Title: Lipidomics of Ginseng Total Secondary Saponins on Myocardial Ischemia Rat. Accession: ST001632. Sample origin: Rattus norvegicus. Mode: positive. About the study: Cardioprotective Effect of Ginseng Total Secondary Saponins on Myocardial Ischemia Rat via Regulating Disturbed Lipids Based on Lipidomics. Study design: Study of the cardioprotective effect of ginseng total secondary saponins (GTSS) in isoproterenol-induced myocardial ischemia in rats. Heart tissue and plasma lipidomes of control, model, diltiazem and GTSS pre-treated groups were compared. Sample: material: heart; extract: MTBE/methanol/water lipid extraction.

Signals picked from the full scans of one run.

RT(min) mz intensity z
2.62 520.333 3.4e3 -
3.40 809.621 7.0e3 -
3.40 837.653 3.2e3 -
3.49 927.661 7.2e3 1
3.49 453.343 5.9e3 -
3.53 1026.810 1.7e3 -
3.80 823.302 2.7e3 -
4.60 927.662 1.8e3 -
4.91 927.661 1.9e3 -
5.09 793.598 1.7e3 -
5.15 927.661 1.4e3 -
5.17 503.049 2.2e3 -
5.19 570.930 3.2e3 -
5.20 815.580 3.1e3 -
5.20 696.537 2.3e3 -
5.33 809.622 1.8e3 -
5.62 927.660 2.2e3 -
5.64 406.353 5.4e3 -
5.70 752.250 4.6e3 1
5.75 820.237 2.0e3 -
5.88 809.622 1.8e3 -
6.06 720.223 2.3e3 -
6.08 489.214 2.0e3 -
6.39 426.321 2.9e3 -
6.41 667.103 3.0e3 -
6.46 402.321 5.4e3 -
6.60 685.272 8.2e3 1
6.61 928.664 3.5e3 -
6.70 648.236 4.0e3 -
6.71 468.308 8.9e3 -
6.71 837.651 3.1e3 -
6.73 816.584 3.8e3 -
6.75 585.259 4.1e3 -
6.76 605.274 3.9e3 -
6.76 810.625 2.7e3 -
6.80 669.214 4.7e3 -
6.83 627.268 2.3e3 -
6.85 428.337 3.0e3 -
6.90 564.306 5.6e3 -
6.92 927.661 7.9e3 -
7.05 524.277 8.4e3 -
7.10 696.537 6.5e3 -
7.11 592.264 7.7e3 -
7.11 416.337 4.5e3 -
7.14 454.352 5.3e3 -
7.16 662.329 7.9e3 -
7.27 680.515 6.9e3 -
7.27 664.345 6.8e3 -
8.57 793.598 9.2e3 -
8.60 644.186 6.8e3 -
8.64 523.279 7.7e3 -
8.66 642.212 8.3e3 -
8.69 710.199 8.0e3 -
8.75 466.329 8.2e3 -
8.86 927.661 6.2e3 -
8.93 702.269 6.2e3 -
8.96 714.201 9.0e3 -
8.97 437.303 7.1e3 -
9.26 453.287 6.8e3 -
9.36 438.298 8.8e3 -
9.36 480.308 8.5e3 -
9.36 927.662 7.1e3 -
9.55 486.416 4.0e3 -
9.57 536.249 4.0e3 -
9.60 512.431 5.8e3 -
9.62 603.268 6.1e3 -
9.74 421.271 6.4e3 -
9.74 928.665 3.7e3 -
9.76 793.599 8.8e3 -
9.76 742.563 7.4e3 -
9.82 484.340 7.6e3 -
9.86 494.420 8.0e3 -
9.89 713.247 4.5e3 -
9.94 668.449 5.0e3 -
10.00 465.297 8.9e3 -
10.00 482.324 5.3e3 -
10.02 487.279 8.7e3 -
10.04 448.290 3.4e3 -
10.05 444.264 5.4e3 -
10.08 468.404 8.4e3 -
10.15 426.218 5.6e3 -
10.20 536.371 4.8e3 -
10.20 404.236 4.3e3 -
10.20 646.214 2.1e3 -
10.22 514.447 4.7e3 -
10.40 696.536 6.5e3 -
10.41 566.418 9.2e3 -
10.41 927.662 9.1e3 -
10.45 816.584 8.9e3 -
10.45 696.538 5.5e3 -
10.49 441.189 4.9e3 -
10.56 489.283 4.7e3 -
10.57 420.259 5.2e3 -
10.59 413.266 6.0e3 -
10.70 816.584 6.7e3 -
10.75 809.622 9.3e3 -
11.08 701.693 7.5e3 -
11.39 865.556 8.7e3 -
11.51 882.457 6.6e3 -
11.57 798.589 7.8e3 -
